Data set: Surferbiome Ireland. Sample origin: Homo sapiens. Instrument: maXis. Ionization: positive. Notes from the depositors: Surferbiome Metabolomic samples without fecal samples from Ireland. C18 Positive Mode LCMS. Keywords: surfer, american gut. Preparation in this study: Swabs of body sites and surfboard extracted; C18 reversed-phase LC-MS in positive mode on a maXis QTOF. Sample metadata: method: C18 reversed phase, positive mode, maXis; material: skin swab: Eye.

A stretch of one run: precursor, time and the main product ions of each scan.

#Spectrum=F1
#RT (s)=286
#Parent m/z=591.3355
ProductMz  intensity
171.1017   100
589.3372   100
245.1397   87
227.1271   81
125.0960   70
387.2304   69
141.0896   66
189.1094   66
228.1292   66
327.1783   62
571.3023   60
153.0898   60
337.1026   57
339.1929   57
415.2249   55
553.3096   54
369.2366   51
199.1183   50
275.1463   50
261.1140   49
401.2193   46
335.1806   46
241.1185   45
279.1608   45
417.2358   42
149.0957   42
197.1160   42
394.2252   42
//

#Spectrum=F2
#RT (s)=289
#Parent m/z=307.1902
ProductMz  intensity
307.1863   100
163.0741   67
145.0851   67
305.1630   63
289.1843   44
167.1118   38
109.1004   38
191.0804   36
262.1795   36
247.1731   36
273.1813   36
291.1961   36
105.0701   35
125.0598   35
181.1317   35
261.1987   34
267.1726   34
298.1515   34
167.0862   33
125.0956   33
179.1068   32
245.1864   32
217.1083   31
205.1262   31
240.7556   31
261.2469   31
290.1834   30
291.1521   30
//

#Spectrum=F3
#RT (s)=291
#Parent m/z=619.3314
ProductMz  intensity
227.1278   100
415.2306   85
581.2897   38
189.1109   35
171.1034   30
416.2336   30
431.2249   28
602.3259   28
397.2245   24
305.1378   22
245.1414   22
429.2128   22
153.0913   21
413.2121   21
163.1093   20
617.3611   19
121.0980   19
167.0693   17
197.1186   16
398.2341   16
443.2199   16
601.3265   16
225.0884   16
411.2021   16
377.2002   16
409.2563   15
149.0947   15
139.0755   15
//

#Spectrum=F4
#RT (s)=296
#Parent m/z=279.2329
ProductMz  intensity
279.2347   100
95.0807    31
141.1320   24
207.1069   23
155.1413   21
123.0771   21
135.1166   21
97.1014    20
105.0723   20
113.0065   19
149.0568   19
243.2106   18
166.0499   18
221.1611   18
263.0882   17
204.7677   17
205.1096   16
129.9292   16
148.0877   16
234.1519   16
234.1763   16
261.2022   16
262.1830   16
195.1301   15
107.0848   15
173.1321   15
141.0541   15
187.1470   15
//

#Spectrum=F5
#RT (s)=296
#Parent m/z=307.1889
ProductMz  intensity
307.1854   100
133.0978   48
271.1909   48
107.0663   46
181.0891   45
177.1349   37
291.1993   33
143.0870   31
270.2130   28
136.1167   28
199.1098   28
245.1436   28
197.1317   27
268.1258   27
110.1509   26
145.0937   26
165.0882   26
283.1169   26
289.2167   26
274.1418   25
117.0786   24
207.1412   24
236.1363   24
99.0809    24
103.8796   24
109.0292   23
137.0611   23
245.0746   23
//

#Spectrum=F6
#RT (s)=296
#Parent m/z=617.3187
ProductMz  intensity
227.1270   100
397.2213   44
601.3239   40
431.2301   31
415.2318   29
385.2205   27
555.3184   27
615.3524   26
583.3083   24
213.1119   23
171.1021   22
189.1135   19
157.1059   18
556.3119   17
399.2375   17
401.2200   17
411.1977   17
411.2489   17
427.2276   16
538.3074   16
291.1977   15
432.2313   15
581.3318   15
301.1031   15
383.2068   14
615.3034   14
270.1426   14
581.4282   14
//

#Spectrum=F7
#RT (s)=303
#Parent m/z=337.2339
ProductMz  intensity
337.2341   100
277.2279   30
249.1264   25
110.0946   24
95.0478    24
179.1470   24
193.0836   23
107.0437   23
295.2279   23
302.1468   23
166.0884   22
172.0850   22
236.2036   22
207.1184   21
317.2049   21
320.2569   21
261.2216   21
211.0873   20
203.9977   20
151.0781   20
319.1906   20
107.0849   19
246.2057   19
335.2076   19
173.0799   19
283.0836   19
249.1871   19
285.1442   19
//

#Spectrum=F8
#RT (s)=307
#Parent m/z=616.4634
ProductMz  intensity
616.4620   100
613.3049   55
117.0910   55
599.4360   53
227.1289   42
613.3376   33
223.1423   29
287.1439   28
583.3533   26
581.3345   26
233.1721   25
171.1015   25
124.0846   24
303.1229   24
600.3370   24
613.3654   24
413.2055   23
601.3679   23
139.0731   23
415.2359   22
425.2438   22
323.2050   22
337.1003   21
239.1288   21
189.1106   21
582.3325   21
99.0491    20
175.1324   20
//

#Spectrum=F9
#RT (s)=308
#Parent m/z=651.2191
ProductMz  intensity
337.1049   100
338.1092   28
335.2189   10
227.1264   9
229.1304   9
228.1293   9
365.1327   7
649.3528   6
648.3331   6
153.0930   5
365.1832   5
183.0969   5
615.3314   5
125.0987   5
427.2415   5
428.2889   5
379.1992   5
400.2333   4
189.1093   4
219.0135   4
491.3412   4
384.2130   4
245.1586   4
338.1768   4
401.2057   4
337.2248   4
399.2416   4
445.2404   4
//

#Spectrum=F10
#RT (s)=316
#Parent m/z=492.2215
ProductMz  intensity
163.0748   100
149.0224   34
221.1224   34
341.2504   22
473.2825   21
227.1299   21
341.1072   20
117.0896   19
109.0679   18
205.1602   18
345.1280   18
164.0778   17
95.0883    17
132.0996   16
175.1122   16
217.1580   16
121.1002   16
130.1171   16
189.1453   16
490.2757   16
159.0576   15
147.1156   15
305.1355   15
213.1663   15
89.0567    15
385.2263   15
97.0993    14
210.0699   14
//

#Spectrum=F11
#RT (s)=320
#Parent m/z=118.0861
ProductMz  intensity
118.0858   100
117.0657   20
118.3727   5
118.2516   4
//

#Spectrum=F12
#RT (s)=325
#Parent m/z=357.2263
ProductMz  intensity
163.0759   100
357.2278   96
105.0340   83
185.0777   58
355.2855   55
355.2497   45
255.2353   37
135.1165   36
343.2217   35
326.1565   35
144.0897   33
305.2399   33
150.1387   33
87.0434    32
95.0864    32
219.0428   32
251.0888   32
270.2062   32
175.1203   32
221.1366   32
261.1378   31
323.2408   31
281.1134   30
325.2035   30
346.6662   29
104.0781   29
225.1452   29
233.1521   29
//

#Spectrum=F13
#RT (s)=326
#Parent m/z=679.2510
ProductMz  intensity
365.1359   100
337.1053   78
366.1408   29
184.0735   22
641.4043   16
365.2333   13
367.2079   12
503.2433   11
205.1291   11
228.1319   10
677.3903   10
338.1091   10
150.0574   10
227.1314   9
366.2278   9
503.3325   9
365.0731   9
241.1645   9
171.0995   9
676.4036   9
642.3685   8
363.1755   8
137.1017   8
473.2491   8
291.1959   8
415.2299   8
363.1412   7
346.7367   7
//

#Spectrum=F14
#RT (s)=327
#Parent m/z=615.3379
ProductMz  intensity
227.1277   100
579.3155   83
597.3295   71
428.2311   65
239.1277   65
189.1182   59
615.3398   56
171.1046   53
401.2214   52
427.2306   52
410.2295   50
149.0584   49
613.2901   47
215.1039   46
409.2188   46
423.2368   45
415.2363   44
151.1119   42
95.0826    41
293.2150   41
613.3787   41
133.1040   39
403.2031   39
253.1453   39
615.3326   39
137.0957   38
303.1993   38
299.1606   37
//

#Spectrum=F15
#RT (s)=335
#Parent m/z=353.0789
ProductMz  intensity
353.0804   100
351.2061   36
293.0867   35
109.0271   29
117.0915   28
139.1131   27
125.0943   25
276.2026   25
301.2144   25
127.0854   24
203.1552   24
222.1518   24
253.1053   24
319.2304   23
335.2378   23
181.1077   23
291.1230   23
122.1043   22
268.1648   22
291.2316   22
189.1182   22
333.1548   22
179.1310   22
221.1929   22
338.2025   21
192.1096   21
317.2542   21
193.1331   21
//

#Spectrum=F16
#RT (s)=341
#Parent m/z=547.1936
ProductMz  intensity
337.1045   100
338.1061   23
233.0797   16
545.3087   10
545.3486   9
337.1506   6
228.1288   5
511.3242   5
245.1356   5
227.1241   5
493.3510   5
509.2496   4
512.3181   4
169.0990   4
192.1122   4
339.1078   4
487.2929   4
217.1435   4
389.1902   4
108.1405   4
159.1355   4
194.0900   4
369.2456   4
374.2029   4
511.3644   4
375.2457   4
123.0419   4
151.0412   4
//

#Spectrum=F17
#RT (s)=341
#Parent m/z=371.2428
ProductMz  intensity
371.2409   100
149.0588   43
227.1228   37
337.2708   34
319.2647   33
189.1179   29
219.1326   29
139.0755   27
101.0572   27
111.0832   25
172.1056   25
127.1115   25
121.1003   24
189.0880   23
120.0460   23
121.0674   23
369.3091   23
91.0765    23
228.0627   22
118.0830   22
151.1170   22
261.1057   22
132.0723   22
369.2427   21
277.2097   20
335.1494   20
123.1145   20
147.1167   20
//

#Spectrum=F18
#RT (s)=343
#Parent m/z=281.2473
ProductMz  intensity
155.1473   100
245.2298   79
121.1045   72
225.0913   67
161.1301   63
199.1712   63
166.1341   60
141.1235   59
95.0854    58
136.1164   58
262.2248   58
133.0987   56
266.0494   54
99.0521    52
111.0789   52
123.0794   51
134.1062   51
137.1294   51
235.2016   51
142.0969   50
263.2066   50
263.2351   50
271.0987   50
163.0763   50
238.2145   50
265.2459   50
168.1386   49
279.1967   49
//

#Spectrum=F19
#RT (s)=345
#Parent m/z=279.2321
ProductMz  intensity
279.2340   100
149.0214   40
261.2235   34
127.1115   34
270.1310   30
153.1642   28
163.1487   26
115.0718   26
83.0849    25
211.0992   25
121.0999   24
109.0965   24
209.1629   23
246.2272   23
190.0788   21
123.0792   21
135.1156   21
141.1225   21
159.1530   21
167.0424   21
277.2142   21
123.0461   20
177.1225   20
205.0948   20
138.1393   19
139.1082   19
188.0371   19
221.2202   19
//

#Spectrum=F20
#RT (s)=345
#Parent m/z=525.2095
ProductMz  intensity
525.2090   100
305.0992   20
523.2820   14
523.3398   12
493.3246   11
262.9962   11
189.0224   10
261.1125   8
157.0901   8
337.2354   8
91.0556    8
396.3073   8
517.7449   8
305.1738   8
207.1045   7
139.0801   7
234.1365   7
348.1370   7
522.3505   7
409.1265   7
217.2225   7
506.2838   7
224.1352   7
291.0176   7
250.1322   6
394.1339   6
505.8192   6
135.1159   6
//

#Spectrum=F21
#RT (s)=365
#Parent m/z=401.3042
ProductMz  intensity
401.3060   100
296.2964   35
385.2941   23
399.2677   19
386.2974   16
159.1198   15
255.0924   15
190.1638   15
215.1839   15
329.1719   14
214.1602   14
217.0322   14
217.1435   14
297.2955   14
163.0714   13
237.2830   13
165.9550   13
213.1259   13
209.1313   13
323.2231   13
382.2867   13
85.0263    12
133.1012   12
201.1090   12
291.2640   12
399.3683   12
171.0680   12
132.0997   12
//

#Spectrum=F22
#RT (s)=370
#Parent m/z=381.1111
ProductMz  intensity
381.1111   100
277.2113   10
97.1014    9
235.1752   8
379.3157   8
105.0336   8
215.0982   8
199.9888   8
249.1777   8
201.1656   8
217.1174   8
153.0538   7
379.2073   7
180.1355   7
361.6858   7
138.0905   7
175.1415   7
365.2626   7
161.0699   6
292.1586   6
211.1313   6
109.0625   6
163.0944   6
279.2272   6
365.3773   6
149.0957   6
348.2340   6
379.0525   6
//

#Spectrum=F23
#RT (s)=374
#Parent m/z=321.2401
ProductMz  intensity
321.2382   100
263.2396   12
303.2372   11
197.1400   10
307.2088   10
157.1233   9
304.2337   9
264.2512   9
95.0865    9
189.1701   9
83.0854    9
217.1436   8
151.0975   8
176.0765   8
183.0336   8
185.1589   8
279.1095   8
125.1343   7
245.2276   7
303.1755   7
225.1901   7
308.1991   7
177.0961   7
319.1588   7
110.0528   7
179.1761   7
163.0715   6
137.1296   6
//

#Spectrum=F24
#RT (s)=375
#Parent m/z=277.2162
ProductMz  intensity
277.2122   100
219.2195   74
85.0997    71
149.1345   66
168.9543   66
123.1168   65
243.1800   62
105.0682   59
97.0994    56
163.1146   54
217.2491   54
193.0972   53
259.2077   51
175.1440   50
255.1242   50
131.0798   50
145.1032   50
181.1211   48
205.1006   48
233.1323   47
191.1410   45
259.1661   45
151.1097   44
261.2182   44
206.9752   43
91.0518    40
133.1023   36
152.1181   35
//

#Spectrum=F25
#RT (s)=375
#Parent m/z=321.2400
ProductMz  intensity
321.2404   100
263.2394   11
281.2450   9
125.1325   7
149.0930   7
305.3126   6
151.1006   6
167.1401   6
261.1376   6
304.2459   6
319.1580   6
145.1007   5
189.1590   5
245.0650   5
314.3219   5
200.1937   5
264.2451   5
141.0751   5
319.2241   5
183.1368   5
225.1809   5
93.0696    5
155.0866   5
193.1605   5
303.2397   5
175.1438   4
185.1533   4
233.0578   4
//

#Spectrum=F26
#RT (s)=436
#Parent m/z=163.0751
ProductMz  intensity
163.0765   100
105.0345   81
//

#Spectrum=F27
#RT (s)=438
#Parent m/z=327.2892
ProductMz  intensity
325.1938   100
327.2890   43
111.1116   34
273.2553   30
165.1286   30
193.1577   26
249.2567   25
140.1581   23
308.6768   23
195.1713   22
120.0916   22
141.1370   20
155.0865   20
179.1439   20
313.2794   20
138.0948   19
290.2074   19
309.2813   19
147.1155   19
157.1554   19
325.2610   19
136.1210   18
94.9797    18
125.0941   18
207.1407   18
197.1508   17
85.0628    17
99.0501    17
//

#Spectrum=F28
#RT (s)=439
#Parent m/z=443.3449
ProductMz  intensity
427.3183   100
109.1039   59
426.3402   51
441.3284   49
425.3438   42
105.0716   42
199.1423   40
197.1278   32
263.2308   32
177.1649   31
381.3242   31
163.1059   31
149.1344   30
327.2704   30
161.1341   29
259.0341   29
333.1062   29
169.1094   28
426.3457   28
215.1395   27
350.1763   26
161.0945   26
187.1169   25
423.3538   25
179.0803   25
233.1582   25
229.1568   25
151.1145   24
//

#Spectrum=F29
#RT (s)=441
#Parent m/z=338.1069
ProductMz  intensity
338.1081   100
336.2493   8
319.3038   8
303.7310   7
111.1209   7
181.1585   7
264.7188   7
296.1402   6
321.2832   6
216.0932   6
167.1447   6
266.1859   6
211.1195   6
255.1273   6
94.0464    6
156.0338   6
336.1983   6
139.1130   5
209.1198   5
277.2076   5
181.0836   5
289.1590   5
181.1210   5
133.1022   5
330.8799   5
97.1189    5
189.1345   5
319.2805   5
//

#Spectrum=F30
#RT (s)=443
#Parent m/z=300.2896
ProductMz  intensity
93.0717    100
265.2574   78
149.1311   77
139.0779   65
265.2917   63
283.2553   62
97.0653    62
81.0684    54
95.0835    51
282.2773   51
85.0997    49
181.1640   48
111.0791   47
163.1425   47
246.2305   46
247.2464   46
281.2465   46
283.1766   45
283.2941   45
239.2284   42
109.1019   42
245.2209   41
107.0889   38
142.1208   38
163.0689   38
111.9860   38
199.1659   37
219.2005   37
//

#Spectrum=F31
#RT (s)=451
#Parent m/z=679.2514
ProductMz  intensity
365.1362   100
337.1043   56
366.1374   17
514.4086   13
677.4738   7
355.2157   6
649.3864   6
247.2230   6
260.2004   5
483.3628   5
151.1105   5
163.1499   5
99.0798    5
411.3702   5
201.1172   5
156.1007   5
173.1397   5
525.4531   5
677.4257   5
483.3978   5
121.1023   4
330.3591   4
152.0468   4
177.0880   4
290.1703   4
464.3419   4
371.2448   4
470.4055   4
//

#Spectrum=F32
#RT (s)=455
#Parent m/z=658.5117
ProductMz  intensity
658.5090   100
337.1068   32
656.4186   17
459.2849   17
133.0858   17
641.4820   15
99.0799    15
108.0868   14
183.1394   14
292.2297   12
387.2348   12
542.6708   12
327.1975   12
141.1627   12
149.0987   12
409.2689   11
625.4295   11
632.4186   11
197.0842   11
426.3413   11
239.1485   11
308.1956   11
283.1790   11
92.0008    10
493.2202   10
211.0936   10
309.6981   10
115.0730   10
//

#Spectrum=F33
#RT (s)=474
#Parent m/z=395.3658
ProductMz  intensity
395.3660   100
377.3242   50
393.2948   34
131.0864   33
133.1008   31
145.1019   27
378.3349   27
296.1774   20
159.0500   20
133.0837   19
241.2028   19
322.3154   19
379.3364   18
91.0536    18
149.1269   18
195.1259   18
159.1181   18
279.1567   18
85.1014    17
81.0674    17
134.1061   17
173.1322   17
189.1643   17
157.1049   16
375.3800   16
89.0593    15
263.2328   15
312.2669   15
//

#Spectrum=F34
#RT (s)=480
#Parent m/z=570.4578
ProductMz  intensity
570.4568   100
553.4335   69
371.2221   31
567.3832   28
141.0896   26
110.1092   24
426.3458   21
205.1264   19
153.0931   19
568.4806   19
261.1767   19
421.3734   18
227.1214   18
89.0627    18
212.0972   18
559.8412   18
297.9186   17
177.1110   17
87.0455    17
295.1972   17
555.4420   17
262.1091   16
229.1149   16
427.3520   16
451.3830   16
554.4371   16
164.1497   16
257.0458   16
//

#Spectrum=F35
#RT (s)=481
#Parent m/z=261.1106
ProductMz  intensity
261.1102   100
242.1024   15
128.0845   14
145.0290   12
227.1691   11
123.0131   11
129.1304   11
135.0795   10
163.1450   10
184.1001   10
209.1802   10
173.1346   9
207.1354   9
183.1358   8
245.2239   7
209.1083   4
216.1604   1
//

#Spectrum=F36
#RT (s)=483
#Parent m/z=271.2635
ProductMz  intensity
103.0748   100
259.1437   95
123.1190   88
173.1556   79
97.0641    73
99.0819    73
97.1013    65
217.1875   65
228.8320   65
269.1389   65
167.0709   59
255.1973   59
79.0532    58
214.1021   58
226.1396   54
238.0615   49
193.1939   45
143.1107   38
131.8348   36
262.1282   31
103.1292   13
201.1823   13
239.2899   8
//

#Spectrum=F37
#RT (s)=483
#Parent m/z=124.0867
ProductMz  intensity
124.0867   100
124.0414   11
124.1091   10
123.9032   10
123.0919   9
123.8767   4
//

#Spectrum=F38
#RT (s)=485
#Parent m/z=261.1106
ProductMz  intensity
261.1104   100
124.0826   13
167.1403   11
107.0478   10
227.1615   10
227.1962   9
139.0709   9
174.8259   9
205.0039   7
189.1620   6
//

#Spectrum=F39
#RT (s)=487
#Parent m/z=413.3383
ProductMz  intensity
411.3178   100
413.3365   78
395.3633   75
275.2723   73
411.3617   49
183.1197   49
255.2117   41
384.3730   41
159.1188   39
135.1158   39
154.1253   39
125.0610   36
121.1025   35
275.3180   35
205.1946   34
97.0658    34
177.1729   33
269.2173   33
353.3253   33
169.1922   32
187.1470   32
147.1144   31
235.2452   31
125.1321   31
149.1272   31
213.1653   31
165.1648   30
396.3659   30
//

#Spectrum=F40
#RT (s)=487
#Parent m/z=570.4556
ProductMz  intensity
570.4522   100
553.4196   51
568.4733   35
233.1523   33
554.4252   29
552.5032   28
568.4219   27
265.1590   25
191.1728   23
111.1210   22
127.1473   22
83.0854    21
560.3489   21
85.0960    21
567.3489   21
139.9137   21
90.0666    20
154.1179   20
217.1935   20
465.3627   20
509.3846   20
164.1165   20
550.4506   20
205.1946   20
325.3065   20
419.2337   20
91.0557    19
411.2317   19
//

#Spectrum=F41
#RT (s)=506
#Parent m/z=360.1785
ProductMz  intensity
163.0753   100
105.0343   22
164.0792   21
123.1144   4
154.8193   4
95.0825    4
106.0357   4
250.3050   4
81.0003    3
205.0918   3
244.0174   3
91.0536    3
134.0648   3
191.1435   3
135.0771   3
221.1069   3
162.9266   3
358.2343   3
149.0590   3
165.0802   3
135.1164   3
193.1274   2
344.1501   2
343.1625   2
321.0856   2
//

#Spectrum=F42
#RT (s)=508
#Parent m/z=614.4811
ProductMz  intensity
614.4794   100
177.1119   44
561.4878   41
279.2345   36
597.4587   32
577.4825   26
297.2438   25
611.9150   25
415.2663   24
595.4335   23
123.1145   21
431.3466   19
127.1478   18
149.1368   18
133.0860   18
262.2556   18
241.1522   18
266.1757   18
321.2514   18
225.1154   18
227.1259   18
249.1774   18
97.0053    17
183.1021   17
379.2417   17
612.4614   17
313.0195   17
439.3337   17
//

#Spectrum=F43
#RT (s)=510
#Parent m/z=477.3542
ProductMz  intensity
477.3559   100
439.3555   18
475.3302   14
321.0894   14
224.1263   13
123.1211   12
154.0907   12
325.2847   12
175.1492   12
153.0167   11
279.2335   11
93.0678    11
167.1042   10
230.2051   10
228.2128   10
202.1364   10
441.3867   10
109.1020   9
288.1762   9
146.1010   9
337.2817   9
459.3911   9
212.1229   9
271.0826   9
429.3837   9
99.0779    9
143.1035   8
410.2666   8
//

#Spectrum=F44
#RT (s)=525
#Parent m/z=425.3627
ProductMz  intensity
425.3634   100
198.9989   24
423.2524   18
423.3249   15
121.0960   13
423.3575   12
95.0862    12
160.1855   12
131.0851   11
181.9926   11
271.2073   11
407.2127   11
267.2672   11
165.1239   10
292.7262   10
125.1322   10
221.1191   10
107.0005   10
189.1593   10
241.2095   10
93.0679    10
119.0854   10
175.1484   10
311.1306   10
152.9923   9
388.2370   9
153.1226   9
313.2907   9
//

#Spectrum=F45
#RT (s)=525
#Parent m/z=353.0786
ProductMz  intensity
351.2132   100
353.0762   68
351.1846   65
177.1174   61
227.1783   54
151.1073   50
123.0794   47
254.1442   40
113.0551   38
152.0961   36
202.0123   33
246.0934   33
107.0684   30
226.0591   30
319.2260   29
285.0300   28
333.3182   28
334.2079   28
337.1178   27
87.0528    26
334.3061   26
351.3382   26
227.1333   26
229.1660   26
313.1676   23
291.1231   21
351.1279   21
333.2021   20
//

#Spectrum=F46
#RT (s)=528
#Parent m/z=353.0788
ProductMz  intensity
351.2175   100
99.0821    34
353.0823   32
269.2243   31
133.0911   30
227.1427   29
188.1385   28
351.1344   28
218.1265   28
335.2864   27
218.9787   27
230.1364   27
226.1551   26
333.2026   25
140.1210   25
254.1447   24
351.1766   23
173.1508   22
296.1415   22
226.9510   21
334.3051   21
221.1786   21
313.3088   21
334.2085   21
115.1105   20
331.3004   20
349.7012   19
319.1910   18
//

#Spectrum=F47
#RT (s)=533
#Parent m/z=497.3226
ProductMz  intensity
497.3231   100
494.8367   15
495.3525   11
168.1103   9
85.0684    9
149.1173   9
400.2622   9
310.2702   8
173.1135   8
447.2990   8
361.7342   8
281.2798   8
444.9185   8
495.1595   7
167.0762   7
334.1928   7
339.1202   7
435.2275   7
479.3873   7
495.3099   7
211.1338   7
179.0855   7
431.1358   7
486.3305   7
495.2436   7
191.0638   7
313.9731   7
477.2595   7
//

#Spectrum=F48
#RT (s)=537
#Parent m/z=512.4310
ProductMz  intensity
211.1331   100
99.0430    61
177.1236   41
193.1197   39
365.1344   37
157.1169   25
175.1048   25
121.0655   25
123.0773   25
496.3382   24
173.1376   23
195.1415   23
109.1145   23
101.0586   22
100.0469   22
89.0675    22
133.0406   22
497.4338   22
444.3119   21
187.1608   20
213.1349   20
102.0603   20
362.7188   20
368.1375   20
494.3871   20
495.4529   20
337.2349   19
194.1320   19
//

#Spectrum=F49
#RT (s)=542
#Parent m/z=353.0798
ProductMz  intensity
351.2149   100
353.0851   22
80.9469    19
351.1768   17
231.0991   15
151.0975   15
336.2937   15
254.1349   14
123.1103   14
99.0959    14
191.8840   14
248.1622   13
334.3172   13
333.2070   13
173.1532   13
291.1505   12
105.0377   11
337.1947   11
210.0554   11
319.0380   11
96.0816    9
309.2263   9
335.3130   9
335.2798   9
336.1624   8
351.2825   5
//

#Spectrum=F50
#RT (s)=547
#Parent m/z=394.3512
ProductMz  intensity
377.3258   100
230.1450   63
195.1212   61
323.2553   56
184.2135   41
195.1523   37
295.1697   35
165.0600   34
193.0834   33
375.3384   32
229.2231   32
337.8846   31
360.6505   31
144.1828   29
213.1318   29
255.2164   28
267.1242   26
379.1994   26
145.1019   25
182.0802   25
159.1180   25
241.2002   25
378.3309   25
201.1599   24
239.2623   24
277.1780   24
350.2025   24
337.1006   24
//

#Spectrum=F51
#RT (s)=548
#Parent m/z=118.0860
ProductMz  intensity
118.0857   100
114.9611   32
//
